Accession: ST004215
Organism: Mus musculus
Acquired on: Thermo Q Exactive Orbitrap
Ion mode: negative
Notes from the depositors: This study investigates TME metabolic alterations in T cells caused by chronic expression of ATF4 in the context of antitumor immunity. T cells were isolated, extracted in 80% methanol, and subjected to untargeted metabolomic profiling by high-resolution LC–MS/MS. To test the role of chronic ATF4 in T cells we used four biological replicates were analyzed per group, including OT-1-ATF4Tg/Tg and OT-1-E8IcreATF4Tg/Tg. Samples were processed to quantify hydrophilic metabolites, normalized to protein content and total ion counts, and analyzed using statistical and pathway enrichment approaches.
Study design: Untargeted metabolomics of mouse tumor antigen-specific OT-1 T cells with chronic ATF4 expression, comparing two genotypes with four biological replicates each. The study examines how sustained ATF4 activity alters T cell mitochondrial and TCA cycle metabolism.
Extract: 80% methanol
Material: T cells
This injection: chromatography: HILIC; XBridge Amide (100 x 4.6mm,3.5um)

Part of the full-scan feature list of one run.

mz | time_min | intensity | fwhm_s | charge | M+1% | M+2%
158.970 | 15.31 | 2.6e4 | 43 | - | - | -
119.031 | 15.34 | 7.2e4 | 31 | - | - | -
129.019 | 15.37 | 1.2e5 | 49 | - | - | -
156.998 | 15.37 | 6.2e4 | 58 | - | - | -
168.043 | 15.37 | 4.2e4 | 49 | - | - | -
100.040 | 15.37 | 3.3e4 | 136 | - | - | -
198.114 | 15.37 | 2.9e4 | 83 | - | - | -
267.233 | 15.37 | 2.6e4 | 10 | - | - | -
252.978 | 15.37 | 2.6e4 | 17 | - | - | -
166.051 | 15.37 | 2.4e4 | 19 | - | - | -
89.034 | 15.42 | 9.7e4 | 7 | - | - | -
136.007 | 15.42 | 3.2e4 | 276 | - | - | -
131.066 | 15.42 | 3.0e4 | 7 | - | - | -
169.992 | 15.42 | 2.4e4 | 9 | - | - | -
130.051 | 15.45 | 3.6e5 | 109 | - | - | -
130.095 | 15.45 | 8.2e4 | 273 | - | - | -
130.098 | 15.45 | 6.5e4 | 17 | - | - | -
174.056 | 15.45 | 4.0e4 | 135 | - | - | -
243.098 | 15.45 | 3.8e4 | 37 | - | - | -
69.009 | 15.45 | 3.1e4 | 36 | - | - | -
116.079 | 15.45 | 2.8e4 | 12 | - | - | -
156.030 | 15.45 | 2.6e4 | 43 | - | - | -
278.986 | 15.45 | 2.4e4 | 46 | - | - | -
130.399 | 15.45 | 2.3e4 | 20 | - | - | -
89.047 | 15.48 | 1.8e5 | 12 | - | - | -
89.028 | 15.51 | 3.9e5 | 22 | - | - | -
134.047 | 15.51 | 3.5e5 | 454 | - | - | -
89.003 | 15.51 | 2.1e5 | 7 | - | - | -
356.104 | 15.51 | 4.9e4 | 31 | - | - | -
225.124 | 15.51 | 4.1e4 | 41 | - | - | -
243.062 | 15.51 | 3.6e4 | 197 | - | - | -
123.020 | 15.51 | 2.6e4 | 49 | - | - | -
317.183 | 15.51 | 2.4e4 | 12 | - | - | -
88.936 | 15.54 | 3.1e5 | 10 | - | - | -
129.931 | 15.54 | 2.1e5 | 10 | - | - | -
115.940 | 15.54 | 7.3e4 | 31 | - | - | -
119.171 | 15.54 | 5.9e4 | 53 | - | - | -
193.072 | 15.54 | 5.7e4 | 250 | - | - | -
118.898 | 15.54 | 4.5e4 | 65 | - | - | -
171.139 | 15.54 | 3.8e4 | 213 | - | - | -
119.070 | 15.54 | 3.3e4 | 116 | - | - | -
89.201 | 15.54 | 2.8e4 | 34 | - | - | -
128.902 | 15.54 | 2.8e4 | 25 | - | - | -
538.119 | 15.54 | 2.6e4 | 10 | - | - | -
127.883 | 15.54 | 2.5e4 | 7 | - | - | -
92.012 | 15.54 | 2.4e4 | 63 | - | - | -
130.914 | 15.54 | 2.3e4 | 36 | - | - | -
120.038 | 15.57 | 4.0e5 | 14 | - | - | -
89.113 | 15.57 | 3.5e5 | 9 | - | - | -
130.243 | 15.57 | 2.3e5 | 10 | - | - | -
89.047 | 15.57 | 2.0e5 | 14 | - | - | -
130.104 | 15.57 | 8.0e4 | 17 | - | - | -
234.098 | 15.57 | 3.1e4 | 31 | - | - | -
116.086 | 15.57 | 2.9e4 | 151 | - | - | -
131.229 | 15.57 | 2.9e4 | 51 | - | - | -
232.083 | 15.57 | 2.8e4 | 172 | - | - | -
123.009 | 15.57 | 2.5e4 | 26 | - | - | -
178.051 | 15.57 | 2.4e4 | 85 | - | - | -
130.083 | 15.59 | 3.5e5 | 61 | - | - | -
89.034 | 15.59 | 1.2e5 | 7 | - | - | -
103.015 | 15.59 | 6.4e4 | 262 | - | - | -
89.032 | 15.59 | 6.0e4 | 9 | - | - | -
154.027 | 15.59 | 5.4e4 | 54 | - | - | -
129.051 | 15.59 | 4.6e4 | 17 | - | - | -
131.066 | 15.59 | 3.7e4 | 17 | - | - | -
315.254 | 15.59 | 2.5e4 | 48 | - | - | -
227.140 | 15.65 | 1.1e5 | 345 | - | - | -
225.088 | 15.65 | 4.8e4 | 56 | - | - | -
180.042 | 15.65 | 3.3e4 | 27 | - | - | -
257.162 | 15.65 | 2.7e4 | 25 | - | - | -
89.015 | 15.68 | 1.1e5 | 34 | - | - | -
159.086 | 15.68 | 9.4e4 | 422 | - | - | -
135.050 | 15.68 | 2.5e4 | 17 | - | - | -
88.937 | 15.71 | 2.4e5 | 7 | - | - | -
119.031 | 15.71 | 6.6e4 | 31 | - | - | -
184.038 | 15.71 | 2.6e4 | 8 | - | - | -
89.113 | 15.74 | 3.8e5 | 10 | - | - | -
60.019 | 15.74 | 4.7e4 | 7 | - | - | -
129.777 | 15.74 | 2.6e4 | 71 | - | - | -
213.124 | 15.76 | 5.9e4 | 296 | - | - | -
138.056 | 15.76 | 2.3e4 | 71 | - | - | -
140.072 | 15.76 | 2.3e4 | 24 | - | - | -
130.083 | 15.79 | 3.6e5 | 24 | - | - | -
90.031 | 15.79 | 2.9e4 | 7 | - | - | -
61.988 | 15.82 | 1.4e5 | 172 | - | - | -
89.002 | 15.85 | 2.0e5 | 24 | - | - | -
134.054 | 15.85 | 3.3e4 | 112 | - | - | -
141.013 | 15.88 | 8.9e4 | 20 | - | - | -
201.124 | 15.88 | 6.9e4 | 216 | - | - | -
194.906 | 15.88 | 4.5e4 | 46 | - | - | -
173.118 | 15.88 | 3.2e4 | 36 | - | - | -
267.233 | 15.88 | 2.9e4 | 25 | - | - | -
130.082 | 15.91 | 3.7e5 | 75 | - | - | -
131.066 | 15.91 | 4.1e4 | 42 | - | - | -
202.027 | 15.91 | 3.0e4 | 39 | - | - | -
170.046 | 15.91 | 2.5e4 | 19 | - | - | -
167.083 | 15.91 | 2.4e4 | 41 | - | - | -
116.077 | 15.96 | 1.1e5 | 10 | - | - | -
186.114 | 15.96 | 6.3e4 | 318 | - | - | -
157.098 | 15.96 | 3.8e4 | 78 | - | - | -
180.078 | 15.96 | 2.9e4 | 46 | - | - | -
249.113 | 15.99 | 2.9e4 | 24 | - | - | -
89.113 | 16.02 | 2.9e5 | 10 | - | - | -
88.936 | 16.02 | 2.2e5 | 10 | - | - | -
130.128 | 16.02 | 1.0e5 | 12 | - | - | -
131.075 | 16.02 | 3.1e4 | 12 | - | - | -
129.019 | 16.05 | 1.2e5 | 39 | - | - | -
130.099 | 16.05 | 4.7e4 | 37 | - | - | -
190.051 | 16.05 | 2.6e4 | 80 | - | - | -
124.051 | 16.05 | 2.5e4 | 66 | - | - | -
124.002 | 16.05 | 2.4e4 | 10 | - | - | -
199.097 | 16.05 | 2.4e4 | 41 | - | - | -
156.030 | 16.05 | 2.3e4 | 20 | - | - | -
89.047 | 16.08 | 1.9e5 | 10 | - | - | -
138.031 | 16.08 | 2.5e4 | 27 | - | - | -
116.068 | 16.10 | 1.1e5 | 73 | - | - | -
119.031 | 16.10 | 7.0e4 | 65 | - | - | -
130.071 | 16.10 | 6.9e4 | 61 | - | - | -
89.114 | 16.13 | 1.5e5 | 12 | - | - | -
129.052 | 16.16 | 4.0e4 | 31 | - | - | -
92.012 | 16.16 | 2.8e4 | 75 | - | - | -
231.135 | 16.16 | 2.4e4 | 25 | - | - | -
89.001 | 16.19 | 1.8e5 | 15 | - | - | -
89.034 | 16.19 | 9.9e4 | 14 | - | - | -
127.001 | 16.19 | 8.1e4 | 12 | - | - | -
126.020 | 16.19 | 4.2e4 | 61 | - | - | -
170.082 | 16.19 | 2.4e4 | 46 | - | - | -
132.868 | 16.19 | 2.3e4 | 49 | - | - | -
89.015 | 16.22 | 1.4e5 | 24 | - | - | -
130.071 | 16.22 | 8.1e4 | 14 | - | - | -
203.083 | 16.22 | 3.6e4 | 105 | - | - | -
130.108 | 16.22 | 3.0e4 | 32 | - | - | -
116.057 | 16.22 | 2.9e4 | 27 | - | - | -
152.047 | 16.22 | 2.6e4 | 59 | - | - | -
157.070 | 16.22 | 2.6e4 | 59 | - | - | -
130.059 | 16.25 | 4.0e5 | 204 | - | - | -
130.092 | 16.25 | 3.9e5 | 440 | - | - | -
88.936 | 16.25 | 2.3e5 | 12 | - | - | -
130.127 | 16.25 | 1.4e5 | 65 | - | - | -
116.076 | 16.25 | 1.2e5 | 126 | - | - | -
116.105 | 16.25 | 5.2e4 | 102 | - | - | -
152.065 | 16.25 | 4.3e4 | 36 | - | - | -
131.076 | 16.25 | 4.3e4 | 39 | - | - | -
128.040 | 16.25 | 3.7e4 | 39 | - | - | -
189.067 | 16.25 | 2.5e4 | 76 | - | - | -
129.031 | 16.27 | 2.6e4 | 53 | - | - | -
295.140 | 16.27 | 2.6e4 | 82 | - | - | -
131.035 | 16.30 | 2.2e5 | 105 | - | - | -
141.023 | 16.30 | 4.4e4 | 25 | - | - | -
89.044 | 16.30 | 4.0e4 | 34 | - | - | -
128.039 | 16.30 | 2.7e4 | 19 | - | - | -
151.040 | 16.33 | 1.2e5 | 462 | - | - | -
143.046 | 16.33 | 4.2e4 | 29 | - | - | -
113.061 | 16.33 | 3.3e4 | 295 | - | - | -
89.003 | 16.36 | 2.0e5 | 15 | - | - | -
88.937 | 16.36 | 1.9e5 | 20 | - | - | -
147.030 | 16.36 | 1.0e5 | 407 | - | - | -
127.001 | 16.36 | 6.5e4 | 15 | - | - | -
574.692 | 16.36 | 5.1e4 | 7 | - | - | -
544.680 | 16.36 | 4.9e4 | 10 | - | - | -
118.900 | 16.36 | 3.0e4 | 27 | - | - | -
112.999 | 16.39 | 7.3e4 | 427 | - | - | -
149.047 | 16.42 | 5.0e4 | 39 | - | - | -
131.093 | 16.47 | 9.9e4 | 37 | - | - | -
118.076 | 16.47 | 4.4e4 | 93 | - | - | -
132.067 | 16.47 | 2.7e4 | 254 | - | - | -
94.030 | 16.47 | 2.5e4 | 9 | - | - | -
175.061 | 16.47 | 2.5e4 | 14 | - | - | -
89.002 | 16.50 | 2.2e5 | 17 | - | - | -
141.011 | 16.50 | 4.5e4 | 44 | - | - | -
119.000 | 16.53 | 3.3e4 | 104 | - | - | -
175.072 | 16.53 | 2.5e4 | 29 | - | - | -
144.030 | 16.56 | 3.4e4 | 320 | - | - | -
118.030 | 16.56 | 2.6e4 | 15 | - | - | -
200.129 | 16.56 | 2.5e4 | 9 | - | - | -
89.034 | 16.59 | 8.8e4 | 14 | - | - | -
338.989 | 16.59 | 3.8e4 | 32 | - | - | -
123.902 | 16.59 | 3.0e4 | 26 | - | - | -
133.051 | 16.61 | 3.2e5 | 467 | - | - | -
88.936 | 16.61 | 2.8e5 | 9 | - | - | -
127.001 | 16.61 | 6.4e4 | 19 | - | - | -
252.978 | 16.61 | 4.5e4 | 42 | - | - | -
145.041 | 16.61 | 3.8e4 | 46 | - | - | -
60.020 | 16.61 | 3.2e4 | 17 | - | - | -
127.997 | 16.61 | 2.8e4 | 32 | - | - | -
276.949 | 16.61 | 2.6e4 | 93 | - | - | -
89.002 | 16.64 | 2.0e5 | 14 | - | - | -
89.034 | 16.64 | 1.0e5 | 10 | - | - | -
89.018 | 16.64 | 1.0e5 | 14 | - | - | -
145.070 | 16.64 | 4.8e4 | 114 | - | - | -
116.063 | 16.64 | 2.5e4 | 63 | - | - | -
130.083 | 16.67 | 3.1e5 | 53 | - | - | -
130.243 | 16.67 | 2.9e5 | 20 | - | - | -
129.933 | 16.67 | 1.1e5 | 10 | - | - | -
116.203 | 16.67 | 1.0e5 | 20 | - | - | -
250.982 | 16.67 | 9.8e4 | 42 | - | - | -
130.076 | 16.67 | 7.0e4 | 14 | - | - | -
115.942 | 16.67 | 3.9e4 | 9 | - | - | -
131.229 | 16.67 | 3.7e4 | 37 | - | - | -
128.188 | 16.67 | 3.1e4 | 121 | - | - | -
